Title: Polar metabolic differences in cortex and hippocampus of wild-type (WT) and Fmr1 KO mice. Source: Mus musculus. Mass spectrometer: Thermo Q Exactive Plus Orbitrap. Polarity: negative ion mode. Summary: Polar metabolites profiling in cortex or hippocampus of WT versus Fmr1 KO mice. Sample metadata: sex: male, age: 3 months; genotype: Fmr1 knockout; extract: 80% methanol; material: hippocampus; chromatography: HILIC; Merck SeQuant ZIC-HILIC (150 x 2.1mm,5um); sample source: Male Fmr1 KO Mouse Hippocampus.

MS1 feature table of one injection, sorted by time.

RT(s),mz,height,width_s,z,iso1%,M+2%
94,295.175,1.4e5,14,-,-,-
94,485.682,1.4e5,14,-,-,-
94,583.316,1.2e5,11,-,-,-
95,362.237,5.3e5,17,-,-,-
95,904.619,5.1e5,31,-,-,-
95,477.728,4.9e5,11,2,39,-
95,394.772,4.1e5,14,-,-,-
95,390.268,4.0e5,23,-,-,-
95,255.276,4.0e5,4,-,-,-
95,261.646,3.4e5,7,-,-,-
95,323.189,3.2e5,15,-,-,-
95,255.192,3.0e5,4,-,-,-
95,338.136,3.0e5,13,-,-,-
95,353.200,3.0e5,17,-,-,-
95,70.816,2.7e5,21,-,-,-
95,864.617,2.7e5,7,-,-,-
95,85.827,2.7e5,8,-,-,-
95,836.453,2.6e5,11,2,99,-
95,748.930,2.6e5,6,-,-,-
95,91.395,1.8e5,11,-,-,-
95,407.784,1.7e5,30,-,-,-
95,331.264,1.6e5,7,-,-,-
95,85.883,1.6e5,8,-,-,-
95,327.254,1.3e5,8,-,-,-
95,691.406,3.9e5,14,-,-,-
95,307.158,3.2e5,14,-,-,-
95,328.236,3.0e5,13,-,-,-
95,255.102,3.0e5,9,-,-,-
95,411.241,2.9e5,16,-,-,-
95,255.259,2.1e5,7,-,-,-
97,255.251,5.9e5,16,-,-,-
97,917.731,5.4e5,7,3,112,-
97,907.642,5.3e5,28,-,-,-
97,294.182,4.5e5,18,-,-,-
97,924.483,4.2e5,7,-,-,-
97,918.559,3.6e5,20,-,-,-
97,229.498,3.4e5,10,-,-,-
97,229.372,3.4e5,16,-,-,-
97,267.233,3.1e5,18,-,-,-
97,775.953,3.0e5,8,2,55,-
97,322.214,1.9e5,16,-,-,-
97,250.145,1.8e5,13,-,-,-
97,341.179,1.7e5,17,-,-,-
97,698.361,1.4e5,20,-,-,-
97,267.269,1.2e5,11,-,-,-
97,610.645,4.6e5,14,3,110,-
97,483.274,2.9e5,24,-,-,-
97,558.303,2.4e5,20,-,-,-
97,388.253,2.3e5,14,-,-,-
97,300.263,2.3e5,14,-,-,-
97,625.320,2.0e5,13,-,-,-
97,283.138,1.9e5,14,-,-,-
97,658.516,1.4e5,10,-,-,-
97,539.505,1.3e5,7,-,-,-
97,325.148,1.2e5,6,-,-,-
98,891.645,5.5e5,31,-,-,-
98,918.233,3.8e5,10,3,135,-
98,249.078,2.9e5,13,-,-,-
98,834.572,2.8e5,24,-,-,-
98,223.028,2.6e5,18,-,-,-
98,229.623,1.6e5,6,-,-,-
98,283.229,2.6e5,16,-,-,-
98,295.137,2.5e5,13,-,-,-
98,523.287,2.2e5,24,-,-,-
98,339.163,1.6e5,11,-,-,-
98,286.185,1.4e5,10,-,-,-
98,297.207,1.1e5,13,-,-,-
99,279.233,5.3e5,18,-,-,-
99,279.127,5.3e5,8,-,-,-
99,221.154,5.1e5,12,-,-,-
99,745.699,4.2e5,13,3,123,-
99,924.986,3.3e5,16,-,-,-
99,309.153,3.0e5,16,-,-,-
99,295.153,2.2e5,6,-,-,-
99,444.238,2.1e5,11,-,-,-
99,746.704,1.9e5,6,-,-,-
99,521.734,1.4e5,14,-,-,-
99,355.161,1.3e5,7,-,-,-
99,293.212,1.1e5,6,-,-,-
100,531.273,5.1e5,24,-,-,-
100,298.247,2.4e5,17,-,-,-
100,311.150,1.9e5,17,-,-,-
100,239.060,1.9e5,30,-,-,-
101,319.228,5.1e5,14,-,-,-
101,102.109,3.6e5,17,-,-,-
101,228.233,3.5e5,14,-,-,-
101,910.473,3.1e5,11,-,-,-
101,283.243,3.1e5,10,-,-,-
101,277.145,3.0e5,11,-,-,-
101,283.147,2.2e5,11,-,-,-
101,171.102,1.6e5,6,-,-,-
101,283.109,1.6e5,10,-,-,-
101,482.273,1.3e5,6,-,-,-
101,255.215,5.7e5,17,-,-,-
101,247.170,4.9e5,10,1,23,-
101,279.197,4.7e5,12,-,-,-
101,643.289,3.3e5,14,-,-,-
101,251.096,2.7e5,10,-,-,-
101,435.252,1.9e5,27,-,-,-
101,295.228,1.9e5,17,-,-,-
101,239.067,1.8e5,10,-,-,-
101,325.158,1.6e5,16,-,-,-
101,239.201,1.6e5,14,-,-,-
101,480.742,1.0e5,7,-,-,-
101,325.275,9.4e4,6,-,-,-
102,863.611,4.9e5,37,-,-,-
102,80.263,4.4e5,6,-,-,-
102,737.695,4.3e5,7,-,-,-
102,281.143,4.1e5,11,-,-,-
102,301.166,3.3e5,20,-,-,-
102,185.111,3.0e5,20,-,-,-
102,211.170,2.2e5,7,-,-,-
102,401.166,2.1e5,20,-,-,-
102,496.269,1.8e5,24,-,-,-
102,357.192,1.8e5,16,-,-,-
102,287.106,1.7e5,6,-,-,-
102,134.046,1.6e5,6,-,-,-
102,224.165,1.6e5,7,-,-,-
102,235.170,1.5e5,21,-,-,-
102,250.153,1.3e5,6,-,-,-
102,305.189,1.1e5,6,-,-,-
102,511.473,1.1e5,6,-,-,-
102,409.272,9.9e4,8,-,-,-
102,243.116,9.9e4,4,-,-,-
102,283.192,2.5e5,12,-,-,-
102,311.223,2.2e5,14,-,-,-
102,524.279,1.9e5,18,-,-,-
102,623.195,1.9e5,8,-,-,-
102,624.315,1.8e5,24,-,-,-
102,532.276,1.7e5,17,-,-,-
102,496.736,9.9e4,7,-,-,-
104,237.125,7.1e5,11,-,-,-
104,80.300,6.1e5,8,-,-,-
104,236.105,3.8e5,10,-,-,-
104,225.186,3.5e5,12,-,-,-
104,255.100,3.0e5,9,-,-,-
104,112.050,1.6e5,10,-,-,-
104,339.667,1.6e5,17,-,-,-
104,475.698,1.4e5,4,-,-,-
104,359.208,1.4e5,17,-,-,-
104,280.200,1.4e5,10,-,-,-
104,311.654,3.7e5,24,-,-,-
104,255.197,3.2e5,13,-,-,-
104,242.212,2.3e5,15,-,-,-
104,223.133,2.1e5,24,-,-,-
104,255.088,2.1e5,17,-,-,-
104,255.263,1.6e5,11,-,-,-
104,285.243,1.5e5,17,-,-,-
104,526.305,8.1e4,7,-,-,-
105,569.272,7.5e5,24,-,-,-
105,249.149,7.2e5,16,-,-,-
105,236.096,6.9e5,8,-,-,-
105,241.072,6.5e5,8,2,37,-
105,197.154,5.0e5,16,-,-,-
105,233.154,4.6e5,11,-,-,-
105,243.196,3.6e5,13,-,-,-
105,315.254,3.5e5,12,-,-,-
105,953.001,3.5e5,18,-,-,-
105,285.207,3.0e5,15,-,-,-
105,257.212,2.7e5,13,-,-,-
105,917.731,2.4e5,6,-,-,-
105,290.188,2.2e5,14,-,-,-
105,621.330,2.0e5,10,-,-,-
105,267.160,2.0e5,14,-,-,-
105,299.186,1.6e5,17,-,-,-
105,267.197,1.4e5,13,-,-,-
105,251.165,1.3e5,8,-,-,-
105,669.326,1.2e5,21,-,-,-
105,563.783,1.2e5,6,-,-,-
105,284.223,1.1e5,7,-,-,-
105,480.310,3.7e5,23,1,36,-
105,369.219,3.6e5,14,-,-,-
105,584.357,2.2e5,21,-,-,-
105,450.207,1.8e5,10,-,-,-
105,239.165,1.8e5,16,-,-,-
105,514.241,1.7e5,7,-,-,-
105,327.217,1.6e5,17,-,-,-
105,341.270,1.4e5,10,-,-,-
105,346.693,1.2e5,6,-,-,-
105,445.296,1.2e5,13,-,-,-
105,291.100,1.2e5,7,-,-,-
105,507.273,1.2e5,8,-,-,-
105,652.309,8.0e4,10,-,-,-
105,234.121,7.9e4,8,-,-,-
106,315.196,7.7e5,11,1,28,-
106,926.987,5.5e5,6,-,-,-
106,195.138,5.4e5,14,-,-,-
106,183.138,4.3e5,16,-,-,-
106,313.238,3.9e5,20,-,-,-
106,864.619,3.3e5,6,-,-,-
106,920.993,2.6e5,14,-,-,-
106,379.216,1.8e5,13,-,-,-
106,223.170,1.8e5,13,-,-,-
106,384.186,1.8e5,11,-,-,-
106,355.162,1.7e5,6,-,-,-
106,291.161,1.4e5,10,-,-,-
106,484.231,1.2e5,6,-,-,-
106,285.134,1.2e5,20,-,-,-
106,283.421,1.0e5,8,-,-,-
106,612.990,1.0e5,7,-,-,-
107,409.236,5.2e5,20,-,-,-
107,255.274,1.8e5,5,-,-,-
107,222.144,1.7e5,14,-,-,-
107,570.276,1.6e5,17,-,-,-
107,500.277,1.5e5,35,-,-,-
107,408.286,1.0e5,14,-,-,-
107,309.207,9.1e4,6,-,-,-
108,733.034,6.6e5,14,-,-,-
108,227.165,3.8e5,11,-,-,-
108,167.143,3.6e5,13,-,-,-
108,525.303,3.6e5,31,-,-,-
108,731.359,3.4e5,14,-,-,-
108,239.128,3.4e5,16,-,-,-
108,557.329,2.8e5,21,-,-,-
108,129.054,2.6e5,11,-,-,-
108,205.123,2.3e5,8,-,-,-
108,268.138,2.2e5,23,-,-,-
108,189.128,2.2e5,6,-,-,-
108,85.827,2.0e5,8,-,-,-
108,274.112,1.8e5,8,-,-,-
108,81.301,1.4e5,7,-,-,-
108,235.133,1.1e5,7,-,-,-
108,233.118,5.2e5,10,-,-,-
108,255.124,2.0e5,17,-,-,-
108,287.223,2.0e5,11,-,-,-
108,255.366,1.9e5,9,-,-,-
108,255.160,1.4e5,17,-,-,-
108,378.167,1.1e5,11,-,-,-
108,268.265,1.1e5,16,-,-,-
108,327.254,7.6e4,13,-,-,-
109,207.138,7.1e5,13,-,-,-
109,80.337,6.4e5,8,-,-,-
109,80.374,2.8e5,7,-,-,-
109,356.172,2.7e5,28,-,-,-
109,97.149,1.8e5,8,-,-,-
109,522.237,1.7e5,28,-,-,-
109,287.186,1.6e5,11,-,-,-
109,297.171,1.2e5,13,-,-,-
109,360.149,1.1e5,7,-,-,-
109,313.202,1.0e5,6,-,-,-
110,572.293,5.0e5,26,-,-,-
110,270.207,4.0e5,10,-,-,-
110,452.278,3.3e5,16,-,-,-
110,582.342,1.7e5,20,-,-,-
110,271.207,1.2e5,11,-,-,-
110,698.360,8.0e4,13,-,-,-
110,371.281,7.0e4,13,-,-,-
111,213.149,7.3e5,14,-,-,-
111,169.122,4.8e5,16,-,-,-
111,263.129,4.2e5,10,-,-,-
111,731.024,3.3e5,10,-,-,-
111,241.144,3.1e5,21,-,-,-
111,191.107,2.8e5,13,-,-,-
111,251.129,2.7e5,11,-,-,-
111,189.055,2.6e5,10,-,-,-
111,229.144,2.4e5,19,-,-,-
111,513.152,2.2e5,10,-,-,-
111,81.338,1.9e5,10,-,-,-
111,98.508,1.9e5,10,-,-,-
111,748.930,1.8e5,10,-,-,-
111,312.156,1.7e5,17,-,-,-
111,229.180,1.5e5,14,-,-,-
111,471.262,1.4e5,6,-,-,-
111,620.995,2.7e5,27,-,-,-
111,329.190,2.2e5,10,-,-,-
111,283.155,2.2e5,18,-,-,-
111,371.244,1.3e5,17,-,-,-
111,285.170,1.1e5,24,-,-,-
111,345.228,1.0e5,11,-,-,-
111,494.325,9.1e4,11,-,-,-
112,155.107,6.5e5,11,-,-,-
112,185.117,5.3e5,17,-,-,-
112,199.133,4.7e5,16,-,-,-
112,103.557,3.8e5,24,-,-,-
112,329.233,2.4e5,14,-,-,-
112,103.613,2.2e5,25,-,-,-
112,864.618,2.0e5,6,-,-,-
112,273.134,1.8e5,18,-,-,-
112,152.995,1.6e5,6,-,-,-
112,514.241,1.3e5,4,-,-,-
112,255.207,9.6e4,10,-,-,-
112,440.211,1.7e5,11,-,-,-
112,444.238,1.4e5,17,-,-,-
112,595.289,9.7e4,20,-,-,-
113,155.070,5.5e5,14,-,-,-
113,215.165,4.5e5,18,-,-,-
113,113.060,4.3e5,16,-,-,-
113,959.526,3.9e5,23,-,-,-
113,153.091,3.9e5,16,-,-,-
113,103.501,3.7e5,6,-,-,-
113,99.044,3.0e5,14,-,-,-
113,924.485,2.8e5,11,-,-,-
113,802.439,2.4e5,23,-,-,-
113,169.086,2.3e5,13,-,-,-
113,219.601,1.9e5,8,-,-,-
113,778.516,1.7e5,6,-,-,-
113,258.117,1.4e5,11,-,-,-
113,226.181,1.1e5,13,-,-,-
113,436.283,9.7e4,10,-,-,-
114,255.363,1.5e5,6,-,-,-
114,256.191,1.4e5,13,-,-,-
114,357.228,1.1e5,13,-,-,-
115,299.223,1.8e5,11,-,-,-
115,259.112,1.8e5,8,-,-,-
115,301.202,1.5e5,18,-,-,-
115,311.150,9.9e4,7,-,-,-
115,421.244,8.9e4,7,-,-,-
115,301.144,1.2e5,12,-,-,-
115,288.091,1.1e5,6,-,-,-
115,227.107,1.0e5,11,-,-,-
115,323.199,9.4e4,8,-,-,-
115,356.674,6.7e4,6,-,-,-
116,177.091,8.1e5,13,-,-,-
116,78.743,4.6e5,11,-,-,-
116,78.705,4.5e5,11,-,-,-
116,125.096,3.7e5,16,-,-,-
116,219.175,2.6e5,216,-,-,-
116,85.827,2.3e5,13,-,-,-
116,516.182,2.2e5,16,-,-,-
116,168.081,1.8e5,7,-,-,-
116,529.697,1.2e5,11,-,-,-
116,227.038,1.1e5,7,-,-,-
116,315.218,1.0e5,10,-,-,-
117,343.131,2.3e5,8,-,-,-
117,256.101,1.8e5,13,-,-,-
117,691.909,1.1e5,13,-,-,-
117,329.175,1.0e5,8,-,-,-
117,239.140,7.2e4,13,-,-,-
117,644.502,6.8e4,18,-,-,-
118,109.039,7.7e5,6,-,-,-
118,301.158,6.8e5,10,1,20,-
118,303.138,6.2e5,7,-,-,-
118,141.091,5.7e5,8,-,-,-
118,132.056,5.1e5,10,-,-,-
118,773.940,4.9e5,34,-,-,-
118,786.952,4.7e5,24,-,-,-
118,958.518,4.6e5,16,-,-,-
118,103.501,4.4e5,8,-,-,-
118,917.385,4.3e5,8,-,-,-
118,340.626,4.2e5,10,2,36,-
118,636.044,3.4e5,7,-,-,-
118,802.944,3.1e5,7,-,-,-
118,187.133,3.1e5,23,-,-,-
118,85.772,2.9e5,30,-,-,-
118,127.112,2.7e5,7,-,-,-
118,165.040,2.7e5,10,-,-,-
118,642.550,2.5e5,8,2,46,-
118,347.633,2.2e5,8,-,-,-
118,225.113,2.2e5,20,-,-,-
118,346.106,1.8e5,10,-,-,-
118,370.232,1.6e5,13,-,-,-
118,365.556,1.5e5,7,-,-,-
118,372.546,1.5e5,11,-,-,-
118,315.145,1.2e5,6,-,-,-
118,363.202,1.1e5,10,-,-,-
118,385.223,1.0e5,23,-,-,-
118,317.030,9.9e4,7,-,-,-
118,635.291,7.6e5,7,2,81,-
118,234.696,2.7e5,8,-,-,-
118,642.299,2.0e5,6,2,113,-
118,540.294,8.9e4,6,-,-,-
118,261.222,8.7e4,11,-,-,-
118,406.271,8.5e4,10,-,-,-
118,358.180,6.8e4,6,-,-,-
119,78.780,5.6e5,10,-,-,-
119,391.285,5.1e5,10,1,29,-
119,515.681,4.5e5,13,-,-,-
119,378.241,4.3e5,10,-,-,-
119,525.664,3.0e5,11,2,54,-
119,960.028,2.7e5,10,-,-,-
119,323.450,2.4e5,8,-,-,-
119,298.669,1.8e5,10,-,-,-
119,271.119,1.6e5,13,-,-,-
119,285.021,1.3e5,8,-,-,-
119,259.119,1.2e5,14,-,-,-
119,502.167,1.1e5,11,-,-,-
119,221.118,1.0e5,6,-,-,-
119,334.133,1.0e5,7,-,-,-
119,369.229,6.9e5,14,-,-,-
119,322.778,2.1e5,6,-,-,-
119,682.259,2.0e5,10,1,49,-
119,621.664,8.4e4,7,-,-,-
119,315.525,8.0e4,7,-,-,-
119,340.268,7.5e4,6,-,-,-
119,342.284,6.9e4,7,-,-,-
121,843.067,7.4e5,8,-,-,-
121,315.023,6.1e5,8,-,-,-
121,946.013,5.8e5,20,-,-,-
121,514.673,4.9e5,11,2,60,-
121,624.284,4.9e5,3,-,-,-
121,227.128,4.7e5,16,-,-,-
121,161.060,4.3e5,13,-,-,-
121,703.678,4.2e5,6,-,-,-
121,199.769,4.2e5,7,-,-,-
121,501.665,3.7e5,7,-,-,-
121,159.102,3.0e5,8,-,-,-
121,343.212,3.0e5,10,-,-,-
121,344.537,2.9e5,8,-,-,-
121,205.086,2.6e5,6,-,-,-
121,243.124,2.5e5,13,-,-,-
